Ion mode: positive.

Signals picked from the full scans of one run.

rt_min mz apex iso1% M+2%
7.40 560.410 2.5e3 - -
7.40 218.151 2.4e3 - -
7.40 236.073 2.3e3 - -
7.40 625.514 2.1e3 52 -
7.40 384.303 2.0e3 - -
7.40 614.480 6.7e3 38 -
7.40 744.579 4.6e3 - -
7.40 461.287 2.6e3 - -
7.40 722.504 2.6e3 - -
7.41 614.487 6.3e3 - -
7.41 559.383 2.4e3 - -
7.41 735.416 5.5e3 35 -
7.41 722.513 2.2e3 - -
7.42 762.600 3.3e3 - -
7.42 578.524 2.2e3 - -
7.42 514.327 5.2e3 - -
7.42 709.497 3.7e3 - -
7.42 516.387 3.3e3 - -
7.42 305.157 2.3e3 - -
7.43 570.456 7.7e3 35 -
7.43 218.151 2.7e3 - -
7.43 369.185 2.6e3 - -
7.43 504.344 2.1e3 - -
7.44 308.189 2.4e3 - -
7.44 165.113 2.2e3 - -
7.44 422.761 2.0e3 - -
7.44 546.485 4.5e3 41 -
7.45 753.525 3.4e3 - -
7.45 338.340 3.2e3 - -
7.45 384.309 2.5e3 - -
7.45 766.546 2.2e3 - -
7.46 526.429 8.8e3 29 -
7.46 236.073 2.7e3 - -
7.46 460.270 2.3e3 - -
7.46 531.386 3.6e3 - -
7.46 629.548 2.7e3 34 -
7.47 385.167 9.2e3 25 41
7.47 311.237 6.1e3 24 -
7.47 373.213 6.1e3 22 -
7.47 166.104 3.7e3 - -
7.47 351.219 3.3e3 36 -
7.47 518.356 2.9e3 - -
7.47 247.167 2.6e3 - -
7.47 435.180 2.5e3 - -
7.47 764.542 2.8e3 - -
7.47 802.533 2.3e3 - -
7.48 482.404 7.6e3 24 -
7.48 487.362 5.4e3 - -
7.48 811.600 4.2e3 - -
7.48 502.330 3.0e3 34 -
7.48 713.443 2.9e3 37 -
7.48 626.393 2.6e3 - -
7.48 766.569 2.6e3 - -
7.48 774.608 2.2e3 - -
7.48 480.342 2.1e3 - -
7.49 762.585 4.2e3 - -
7.49 709.492 3.2e3 33 -
7.49 443.334 8.0e3 - -
7.49 217.107 6.8e3 - -
7.49 438.379 3.8e3 - -
7.49 359.242 3.5e3 - -
7.49 421.351 3.3e3 - -
7.49 111.091 2.5e3 - -
7.49 695.391 2.5e3 - -
7.49 220.026 2.2e3 - -
7.50 256.264 1.4e4 19 -
7.50 679.415 5.5e3 41 -
7.50 378.297 5.5e3 - -
7.50 399.311 7.2e3 - -
7.50 377.323 3.8e3 - -
7.50 189.113 2.8e3 - -
7.50 560.418 2.6e3 42 -
7.50 625.519 2.3e3 - -
7.50 124.963 2.1e3 - -
7.50 422.385 2.1e3 - -
7.51 332.331 1.1e4 - -
7.51 255.946 5.0e3 - -
7.51 319.195 4.2e3 - -
7.51 382.318 3.9e3 - -
7.51 212.072 3.4e3 - -
7.51 100.113 2.9e3 - -
7.51 177.113 2.7e3 - -
7.51 453.162 2.3e3 - -
7.51 159.028 2.1e3 - -
7.51 132.056 2.0e3 - -
7.51 355.283 6.7e3 34 -
7.51 400.304 4.5e3 - -
7.51 578.523 2.6e3 - -
7.52 745.593 2.6e3 - -
7.52 311.255 2.2e3 - -
7.52 802.519 2.1e3 - -
7.52 343.287 9.5e3 - -
7.52 243.883 2.2e3 - -
7.53 236.070 2.5e3 - -
7.54 628.537 3.4e3 - -
7.54 311.152 6.1e3 32 43
7.54 352.180 5.7e3 - -
7.54 219.210 5.0e3 - -
7.54 318.225 2.6e3 - -
7.54 334.204 2.4e3 - -
7.54 460.272 2.4e3 - -
7.54 354.172 2.4e3 - -
7.54 255.232 2.0e3 - -
7.55 293.182 2.6e3 - -
7.55 718.572 2.5e3 - -
7.55 349.183 2.0e3 - -
7.56 755.491 4.0e3 - -
7.56 559.383 2.2e3 - -
7.56 796.542 9.9e3 39 -
7.56 742.775 9.4e3 - -
7.56 753.358 8.4e3 38 41
7.56 378.183 7.7e3 44 -
7.56 360.211 7.2e3 - -
7.56 804.400 7.2e3 40 -
7.56 325.139 6.4e3 - -
7.56 529.251 4.6e3 37 -
7.56 703.445 3.1e3 - -
7.56 739.398 2.9e3 - -
7.56 585.317 2.8e3 - -
7.56 781.393 2.2e3 - -
7.56 622.447 2.0e3 - -
7.57 714.737 1.3e4 - -
7.57 159.077 1.2e4 9 -
7.57 473.416 9.1e3 - -
7.57 490.220 2.3e3 - -
7.57 757.373 2.1e3 - -
7.58 718.552 2.6e3 - -
7.58 741.405 1.4e4 - -
7.58 592.468 5.1e3 35 -
7.59 327.216 1.4e4 30 17
7.59 669.415 1.2e4 34 10
7.59 305.562 1.0e4 - -
7.59 235.169 8.5e3 - -
7.59 359.166 7.9e3 - -
7.59 411.182 6.5e3 29 -
7.59 712.453 5.5e3 - -
7.59 687.388 5.4e3 39 -
7.59 713.447 5.2e3 - -
7.59 207.137 5.2e3 - -
7.59 484.470 3.3e3 26 -
7.59 510.450 3.3e3 34 -
7.59 678.506 3.3e3 45 -
7.59 367.193 2.9e3 - -
7.59 203.179 2.7e3 - -
7.59 115.055 2.7e3 - -
7.59 245.227 2.5e3 - -
7.59 128.062 2.5e3 - -
7.59 417.199 2.2e3 - -
7.59 131.086 2.1e3 - -
7.59 177.164 2.0e3 - -
7.59 768.567 3.3e3 - -
7.59 358.166 2.9e3 - -
7.59 625.523 2.5e3 - -
7.59 429.156 2.4e3 - -
7.59 135.118 2.1e3 - -
7.59 223.170 2.0e3 - -
7.59 428.170 2.0e3 - -
7.60 633.520 4.3e3 34 -
7.60 601.517 2.6e3 38 -
7.60 506.493 2.4e3 - -
7.60 189.117 2.1e3 - -
7.61 480.343 6.1e3 20 -
7.62 623.314 3.7e3 - -
7.62 502.331 3.3e3 - -
7.62 448.364 2.9e3 - -
7.62 111.021 2.3e3 - -
7.62 171.147 2.1e3 - -
7.62 163.099 3.1e3 - -
7.63 133.064 3.8e3 - -
7.63 622.445 2.0e3 - -
7.63 190.107 2.0e3 - -
7.63 341.305 2.6e3 - -
7.63 230.144 2.3e3 - -
7.63 271.158 2.2e3 - -
7.63 583.320 2.2e3 - -
7.64 230.141 2.3e3 - -
7.64 372.269 2.1e3 - -
7.65 516.385 3.3e3 - -
7.65 243.883 2.0e3 - -
7.65 399.256 2.0e3 - -
7.65 174.128 3.1e3 - -
7.65 560.410 2.8e3 - -
7.65 384.307 2.6e3 - -
7.65 421.341 2.5e3 - -
7.65 165.112 2.3e3 - -
7.66 284.910 3.8e3 22 -
7.66 719.562 2.7e3 59 -
7.66 189.114 2.6e3 - -
7.66 384.312 2.5e3 - -
7.66 909.542 2.4e3 - -
7.66 751.411 2.1e3 - -
7.66 190.110 2.0e3 - -
7.66 369.209 2.5e3 - -
7.67 407.256 1.4e4 - -
7.67 343.287 1.1e4 45 -
7.67 734.566 5.2e3 - -
7.67 575.505 2.8e3 - -
7.67 731.540 1.1e4 - -
7.68 375.226 2.2e3 - -
7.68 387.182 6.3e3 24 -
